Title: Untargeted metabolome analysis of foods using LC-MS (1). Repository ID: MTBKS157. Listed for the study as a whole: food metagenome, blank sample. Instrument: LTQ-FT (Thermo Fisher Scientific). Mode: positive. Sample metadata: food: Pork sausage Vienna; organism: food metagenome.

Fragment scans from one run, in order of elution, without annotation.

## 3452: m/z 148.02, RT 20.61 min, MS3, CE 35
101.8886 14
129.9342 100

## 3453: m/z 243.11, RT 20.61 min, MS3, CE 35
85.9635 27
108.9707 4
213.0153 5
215.1338 80
215.8480 5
225.4227 30
226.1788 100

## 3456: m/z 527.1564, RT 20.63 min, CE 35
203.0148 5
347.2448 65
365.1366 100
366.2706 6
407.2297 5
467.3889 35
509.3002 20

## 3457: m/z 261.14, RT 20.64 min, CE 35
85.9149 9
130.0224 4
148.0311 100
215.1302 9
243.0875 33

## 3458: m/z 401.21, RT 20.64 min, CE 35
255.1613 10
258.2558 7
268.1334 4
286.1293 100
304.1932 63
353.3243 15
367.2015 8
383.2699 26

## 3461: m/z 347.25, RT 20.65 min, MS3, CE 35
185.0233 95
203.1570 17
269.1393 12
301.2725 16
317.1193 100
329.0951 25

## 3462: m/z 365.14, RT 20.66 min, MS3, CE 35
203.0101 79
244.8083 9
275.2539 4
305.1841 100
347.1908 31

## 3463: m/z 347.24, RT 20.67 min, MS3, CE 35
185.0177 100
317.1678 16
337.2987 9

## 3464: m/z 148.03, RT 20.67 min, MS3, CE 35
101.9986 15
130.0263 100

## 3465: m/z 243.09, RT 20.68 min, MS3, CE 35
86.0313 26
99.8848 21
115.1854 7
199.2738 5
200.9337 36
214.0718 7
215.1629 86
226.0588 100

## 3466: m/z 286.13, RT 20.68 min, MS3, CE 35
111.8680 18
115.0455 6
140.0357 5
155.7976 5
175.2222 7
208.1149 9
225.2184 11
226.1038 27
227.1101 16
240.2658 6
242.1654 8
244.1237 29
256.1422 39
258.1959 100
268.2291 45

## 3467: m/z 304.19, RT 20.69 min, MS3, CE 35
157.8742 25
175.0902 76
226.1860 6
238.2035 8
244.0052 6
256.2214 73
268.1088 5
269.0005 9
270.0579 28
274.2340 5
286.1583 100
287.1957 10

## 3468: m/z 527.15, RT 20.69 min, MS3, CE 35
304.9245 7
347.0978 27
365.2773 100
467.3620 22

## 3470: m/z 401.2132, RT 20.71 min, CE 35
255.1845 11
258.1825 5
268.2477 6
286.1484 100
304.1944 71
353.2776 15
383.2760 31

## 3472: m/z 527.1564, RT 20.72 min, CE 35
203.1283 4
305.0501 4
347.1913 60
365.1691 100
366.2576 17
467.2698 44
509.2811 25

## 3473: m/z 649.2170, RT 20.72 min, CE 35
298.2023 71
325.0419 56
418.8831 20
446.2296 23
478.7622 13
486.7673 100
512.7339 40
514.4835 19
527.0096 6
529.2938 23
565.0880 11
596.0087 7
603.2045 35
619.1390 12
631.4320 20

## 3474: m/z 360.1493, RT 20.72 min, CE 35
162.9903 4
324.9088 100
342.3032 19
343.1195 7

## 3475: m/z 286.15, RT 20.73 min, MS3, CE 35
112.0243 17
114.9566 22
157.0827 8
207.3478 5
209.2505 6
224.4577 6
225.0939 9
226.0147 27
227.1068 8
242.0768 10
243.9959 18
256.2434 11
258.1437 100
268.1564 30

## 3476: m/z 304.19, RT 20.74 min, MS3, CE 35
158.0130 22
175.1663 58
226.0587 4
256.2093 60
262.1411 4
268.0612 8
270.1630 8
274.2281 6
286.3144 100
287.1365 5

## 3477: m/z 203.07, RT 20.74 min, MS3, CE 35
172.8647 100

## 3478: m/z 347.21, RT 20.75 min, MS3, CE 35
184.9227 69
194.9612 10
202.8055 68
301.3528 8
311.2945 29
317.2228 100
329.4227 25

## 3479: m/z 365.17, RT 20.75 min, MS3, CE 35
203.0150 51
305.2369 100
335.3022 8
347.1089 46

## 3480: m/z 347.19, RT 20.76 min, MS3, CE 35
185.2450 100

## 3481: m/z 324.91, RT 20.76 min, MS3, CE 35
126.8833 14
144.7837 52
162.8121 100
207.0121 5
258.8912 4
270.9397 89
288.6396 71
289.2968 14
306.8258 6

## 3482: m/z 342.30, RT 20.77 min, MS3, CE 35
126.9362 6
180.0568 7
250.0387 9
286.3775 6
288.7339 24
300.6144 5
306.2067 12
324.2660 33
324.9540 100

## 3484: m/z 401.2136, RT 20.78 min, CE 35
255.1852 8
258.1839 10
268.1218 4
269.0562 4
286.1559 100
304.1718 65
353.3602 14
367.2655 5
383.2650 30

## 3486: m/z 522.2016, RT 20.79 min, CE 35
289.2297 5
325.0527 42
339.2045 4
357.2195 31
375.2684 8
393.0927 25
452.9123 4
460.2306 6
485.3526 5
486.3271 29
486.9581 100
504.0624 30
504.7591 72

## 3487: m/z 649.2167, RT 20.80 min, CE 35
196.0848 69
257.9969 61
307.0024 26
534.4393 35
630.4910 59
631.3694 100

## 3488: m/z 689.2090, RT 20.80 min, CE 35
347.1990 35
365.2718 35
466.9277 16
509.2445 74
510.0999 9
527.3027 100
528.1255 12
629.4193 49
630.4617 27

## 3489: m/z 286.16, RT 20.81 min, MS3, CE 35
111.8937 15
157.0856 11
225.0981 13
226.1607 9
240.0681 18
244.0684 33
256.0105 15
258.1685 100
268.1506 27

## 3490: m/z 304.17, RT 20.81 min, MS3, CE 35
158.1145 20
175.0210 54
256.1348 47
268.2391 10
270.2018 14
286.2513 100

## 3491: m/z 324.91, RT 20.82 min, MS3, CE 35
126.7420 17
144.8109 38
163.0375 100
241.1822 51
270.8198 59

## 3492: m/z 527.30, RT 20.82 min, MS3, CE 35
203.1755 7
347.0856 57
348.4631 5
365.2449 100
366.4860 12
407.0485 6
467.2650 84
468.4761 6
509.3156 14

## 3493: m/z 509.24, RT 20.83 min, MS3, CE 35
302.8922 5
347.1393 100

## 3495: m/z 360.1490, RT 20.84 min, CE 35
324.9441 100
342.1039 7
342.8940 16

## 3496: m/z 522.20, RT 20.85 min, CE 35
324.8689 38
342.9477 8
356.9918 8
369.0981 5
375.0753 8
393.2174 8
474.1183 7
486.0025 18
486.7601 100
492.0777 5
492.9318 4
504.1876 49
504.9641 30

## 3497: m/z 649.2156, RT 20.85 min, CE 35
325.1907 30
361.1874 35
430.0268 14
486.2502 12
487.1346 35
502.6641 29
520.0349 18
529.2550 53
544.3206 33
613.1436 100
631.2435 12

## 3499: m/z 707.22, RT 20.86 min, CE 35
365.2500 100

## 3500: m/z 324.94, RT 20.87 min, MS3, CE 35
77.7873 6
98.9881 8
115.0450 17
119.4111 8
126.9456 35
145.1609 34
162.8490 94
180.7128 6
209.6596 38
210.7301 7
271.0536 50
288.9478 100
306.7442 6

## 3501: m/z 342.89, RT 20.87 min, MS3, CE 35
132.3974 100

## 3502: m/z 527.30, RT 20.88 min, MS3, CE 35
347.2007 28
348.2123 4
365.2837 100
467.2729 33

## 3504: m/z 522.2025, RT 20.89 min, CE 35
308.3057 4
324.8862 60
339.2071 6
356.9924 19
375.2902 11
451.2177 5
486.1550 17
486.9338 100
504.4597 62
505.1299 6

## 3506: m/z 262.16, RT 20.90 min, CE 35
84.9136 100
147.9261 12
148.8431 6
185.0426 53
197.1684 7
202.9651 5
204.1787 21
220.9182 9
230.1214 5
244.1534 13

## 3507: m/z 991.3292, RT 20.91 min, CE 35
334.1219 67
858.9557 30
900.9808 100

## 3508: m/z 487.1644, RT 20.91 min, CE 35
162.8373 7
278.0112 6
289.0990 10
325.1257 100
330.0666 4
337.2318 6
350.2750 5
365.3676 5
367.2598 9
389.7103 11
396.9768 4
398.9215 5
415.0559 15
423.3775 4
427.1443 9
430.9147 5
439.4487 17
443.8862 9
468.9274 26

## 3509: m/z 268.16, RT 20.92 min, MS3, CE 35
212.0421 100
252.2113 8

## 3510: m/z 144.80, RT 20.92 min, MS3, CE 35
84.8861 100

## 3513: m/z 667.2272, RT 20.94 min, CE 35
324.1077 12
324.9738 9
395.1335 14
461.9390 30
486.7256 54
538.1673 11
551.3432 16
562.9977 25
569.3220 12
584.1213 6
646.9471 13
648.7092 100
649.8058 69

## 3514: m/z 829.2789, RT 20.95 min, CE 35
365.1611 37
585.7436 81
682.1428 65
731.5703 49
811.2513 100

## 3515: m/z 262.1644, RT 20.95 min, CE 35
84.9050 33
144.8807 100
184.9962 24
202.9862 7
204.0742 4
244.1765 4

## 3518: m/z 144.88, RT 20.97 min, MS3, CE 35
84.8931 100

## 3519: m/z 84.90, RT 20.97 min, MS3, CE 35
56.3511 100

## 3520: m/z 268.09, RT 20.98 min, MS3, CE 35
212.1225 100
252.2584 5

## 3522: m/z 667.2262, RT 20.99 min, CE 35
324.8633 58
350.1967 9
445.1642 16
467.3977 10
486.8027 62
504.6597 15
520.4876 79
528.7935 8
532.9925 21
537.2345 8
568.9912 6
591.3228 11
592.3868 6
612.9540 22
630.7051 25
648.6010 100
649.4195 20
650.3143 79

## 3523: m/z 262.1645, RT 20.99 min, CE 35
84.9719 38
144.8567 100
185.0469 16

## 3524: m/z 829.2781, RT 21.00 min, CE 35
423.5151 60
648.6450 45
669.2460 100
811.1019 69

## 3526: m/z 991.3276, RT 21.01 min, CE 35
647.8270 100
847.6006 27

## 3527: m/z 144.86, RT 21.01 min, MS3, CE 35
84.8811 100

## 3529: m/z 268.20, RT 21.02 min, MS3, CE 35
212.0519 100
252.2324 7

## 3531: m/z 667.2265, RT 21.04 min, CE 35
288.9955 22
324.9221 22
338.2068 56
424.7954 16
487.3199 64
505.2046 24
551.0504 25
556.2324 24
564.4410 10
569.3784 52
577.0604 11
612.4156 27
648.9051 100
650.3403 15

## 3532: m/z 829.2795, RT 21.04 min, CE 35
241.4378 11
324.9302 100

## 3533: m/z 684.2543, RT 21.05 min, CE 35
428.8063 38
450.1877 5
457.2759 22
486.1487 14
564.9549 4
568.9885 8
601.5403 43
639.6135 27
641.6245 11
666.9659 100

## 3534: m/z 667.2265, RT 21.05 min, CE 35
453.2419 37
491.3402 100
543.4772 90
548.3999 62
570.1330 94
